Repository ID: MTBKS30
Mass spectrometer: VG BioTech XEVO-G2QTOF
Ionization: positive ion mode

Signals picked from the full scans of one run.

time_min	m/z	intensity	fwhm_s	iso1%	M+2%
4.40	158.002	7.1e2	8	-	-
4.40	111.022	3.6e2	1	-	-
4.40	149.134	3.1e2	2	-	-
4.41	450.108	5.5e2	2	-	-
4.41	110.020	5.0e2	3	-	-
4.41	787.202	4.1e2	3	-	-
4.41	251.131	3.9e2	2	-	-
4.41	375.235	4.6e2	2	41	-
4.42	130.007	3.9e2	2	-	-
4.42	141.090	3.9e2	3	-	-
4.42	469.148	4.5e2	4	-	-
4.42	469.143	4.0e2	2	-	-
4.42	151.111	3.4e2	1	-	-
4.43	186.955	3.8e2	4	-	-
4.43	1018.407	6.0e2	2	-	-
4.44	169.977	3.7e2	5	-	-
4.44	609.157	7.2e2	1	-	-
4.44	133.101	5.5e2	1	-	-
4.44	499.186	4.3e2	1	-	-
4.44	745.140	3.7e2	1	-	-
4.44	318.073	3.4e2	1	-	-
4.44	416.265	5.3e2	2	-	-
4.44	151.112	4.1e2	1	-	-
4.44	744.940	3.2e2	1	-	-
4.45	163.147	3.9e2	1	-	-
4.45	744.739	3.3e2	1	-	-
4.45	253.147	3.9e2	1	-	-
4.46	479.124	5.1e2	1	-	-
4.46	499.194	3.9e2	2	-	-
4.46	535.111	3.3e2	3	-	-
4.46	450.110	3.3e2	1	-	-
4.46	479.115	3.2e2	1	-	-
4.47	130.967	4.1e2	3	-	-
4.47	651.226	3.3e2	1	-	-
4.47	141.089	3.1e2	1	-	-
4.47	689.239	3.4e2	3	-	-
4.47	220.131	3.3e2	0	-	-
4.47	149.042	3.2e2	1	-	-
4.48	371.210	4.5e2	1	-	-
4.48	211.128	3.8e2	1	-	-
4.48	606.278	8.0e2	3	-	-
4.48	416.267	4.5e2	1	-	-
4.49	609.149	3.7e2	2	-	-
4.49	158.003	7.6e2	4	-	-
4.49	286.121	3.4e2	2	-	-
4.49	295.130	3.5e2	1	-	-
4.49	211.121	4.1e2	2	-	-
4.50	220.127	5.4e2	2	-	-
4.50	285.625	3.4e2	2	-	-
4.50	678.242	3.5e2	1	-	-
4.50	631.211	3.1e2	0	-	-
4.50	606.268	6.6e2	3	-	-
4.50	285.630	3.4e2	2	-	-
4.51	631.195	4.7e2	1	-	-
4.51	294.639	4.2e2	1	-	-
4.51	435.119	6.9e2	2	-	-
4.51	649.200	6.0e2	2	-	-
4.51	650.219	5.5e2	2	41	-
4.52	449.094	4.9e2	1	-	-
4.52	650.203	4.7e2	1	-	-
4.52	135.079	4.7e2	1	-	-
4.52	372.207	4.2e2	1	-	-
4.52	1018.416	4.0e2	1	-	-
4.53	424.116	6.1e2	1	-	-
4.53	631.195	4.0e2	2	-	-
4.53	173.132	7.6e2	2	-	-
4.53	410.166	6.5e2	2	-	-
4.53	393.186	3.8e2	2	32	-
4.53	135.114	3.2e2	2	-	-
4.54	135.080	5.9e2	1	-	-
4.54	741.406	3.1e2	2	50	-
4.54	121.100	3.2e2	1	-	-
4.54	163.148	4.7e2	2	-	-
4.54	650.211	3.7e2	2	-	-
4.54	149.132	7.3e2	3	-	-
4.54	193.158	5.0e2	2	-	-
4.54	353.197	3.6e2	1	-	-
4.54	757.194	5.0e2	2	-	-
4.55	107.084	4.0e2	1	-	-
4.55	594.297	4.0e2	0	-	-
4.55	169.977	3.5e2	1	-	-
4.55	210.161	3.2e2	1	-	-
4.55	630.193	3.5e2	1	-	-
4.56	130.007	3.6e2	2	-	-
4.56	629.149	3.9e2	2	-	-
4.56	207.139	3.1e2	1	-	-
4.56	182.985	3.3e2	1	-	-
4.56	637.244	3.3e2	1	-	-
4.57	416.257	7.1e2	1	-	-
4.57	535.104	4.3e2	0	-	-
4.57	301.071	6.8e2	1	12	-
4.57	777.270	3.2e2	1	-	-
4.58	650.214	4.1e2	1	53	-
4.58	211.134	4.0e2	3	-	-
4.58	416.262	4.6e2	1	-	-
4.58	207.136	3.6e2	1	-	-
4.58	471.154	3.1e2	1	-	-
4.58	211.128	3.1e2	1	-	-
4.58	253.143	6.6e2	2	-	-
4.59	535.108	8.2e2	3	-	-
4.59	835.274	6.8e2	2	-	-
4.59	648.228	3.8e2	1	-	-
4.59	705.249	4.8e2	1	-	-
4.59	301.071	6.3e2	2	-	-
4.59	433.118	4.8e2	1	-	-
4.60	209.156	3.9e2	1	-	-
4.60	650.227	5.4e2	2	-	-
4.60	836.283	3.6e2	2	-	-
4.60	650.237	3.1e2	2	-	-
4.61	608.291	3.4e2	1	-	-
4.62	535.117	3.5e2	1	-	-
4.62	449.095	3.1e2	1	-	-
4.62	835.263	4.0e2	1	-	-
4.62	835.285	6.2e2	1	35	-
4.62	705.234	6.2e2	1	-	-
4.62	449.112	5.6e2	3	-	-
4.62	590.278	3.9e2	1	-	-
4.62	236.144	3.8e2	1	-	-
4.63	705.225	3.2e2	0	-	-
4.63	236.141	3.8e2	2	-	-
4.63	186.956	3.3e2	4	-	-
4.64	449.106	4.8e2	1	-	-
4.64	834.264	3.9e2	2	-	-
4.64	251.126	3.4e2	1	-	-
4.65	119.086	6.8e2	2	-	-
4.65	630.192	3.5e2	1	-	-
4.65	423.106	4.2e2	1	-	-
4.66	233.119	4.5e2	1	-	-
4.66	604.258	7.8e2	2	46	-
4.66	130.966	3.6e2	1	-	-
4.66	457.206	3.6e2	0	-	-
4.66	649.220	6.1e2	1	-	-
4.66	650.222	5.6e2	2	-	-
4.66	631.205	3.7e2	1	-	-
4.66	110.020	5.8e2	1	-	-
4.66	777.248	4.9e2	2	-	-
4.66	128.951	3.2e2	1	-	-
4.67	130.007	3.4e2	4	-	-
4.68	128.951	3.4e2	3	-	-
4.68	233.117	3.2e2	2	-	-
4.68	130.966	4.8e2	5	-	-
4.68	457.212	3.6e2	3	-	-
4.68	635.228	3.5e2	4	-	-
4.71	112.018	4.3e2	2	-	-
4.71	535.209	3.9e2	2	-	-
4.71	636.248	4.5e2	2	-	-
4.71	450.107	3.9e2	1	-	-
4.71	514.289	3.3e2	2	33	-
4.71	535.224	3.4e2	1	-	-
4.71	625.153	3.4e2	1	-	-
4.72	633.206	4.0e2	1	-	-
4.72	834.260	4.4e2	1	39	-
4.72	163.037	4.0e2	1	-	-
4.72	643.170	5.0e2	2	-	-
4.73	175.149	3.5e2	1	-	-
4.73	457.206	4.2e2	1	-	-
4.73	834.282	4.7e2	4	-	-
4.73	620.253	4.7e2	3	-	-
4.74	175.146	3.1e2	1	-	-
4.74	128.951	3.1e2	1	-	-
4.74	643.180	6.4e2	1	-	-
4.74	636.252	5.1e2	1	-	-
4.75	457.210	7.1e2	2	-	-
4.75	439.196	3.8e2	1	-	-
4.75	209.154	5.5e2	1	-	-
4.75	133.102	5.3e2	1	-	-
4.76	163.039	5.0e2	4	-	-
4.76	439.192	4.1e2	1	-	-
4.76	821.292	3.2e2	2	30	-
4.76	820.299	8.5e2	1	-	-
4.76	650.201	5.4e2	0	-	-
4.77	209.150	4.2e2	1	-	-
4.77	175.149	4.1e2	3	-	-
4.77	606.264	3.6e2	1	-	-
4.78	632.209	6.7e2	1	-	-
4.78	634.231	6.1e2	4	31	17
4.78	570.266	3.6e2	1	-	-
4.78	427.163	3.6e2	1	-	-
4.78	211.119	4.9e2	1	-	-
4.78	819.260	9.0e2	1	-	-
4.79	663.260	5.2e2	1	-	-
4.79	158.003	7.6e2	5	-	-
4.79	762.260	6.0e2	0	-	-
4.79	835.279	4.1e2	0	-	-
4.79	634.243	4.5e2	2	-	-
4.79	651.200	5.9e2	1	27	-
4.79	286.133	3.8e2	1	-	-
4.79	527.197	3.4e2	1	-	-
4.79	572.259	3.6e2	1	-	-
4.79	128.949	3.5e2	2	-	-
4.80	820.278	6.6e2	1	-	-
4.80	777.250	3.9e2	0	-	-
4.80	589.259	4.7e2	3	-	-
4.80	651.223	6.6e2	1	35	16
4.80	163.038	4.4e2	1	-	-
4.80	604.249	3.4e2	1	-	-
4.81	663.237	3.9e2	1	-	-
4.81	359.143	4.3e2	1	-	-
4.81	130.008	3.6e2	6	-	-
4.81	604.264	3.1e2	1	-	-
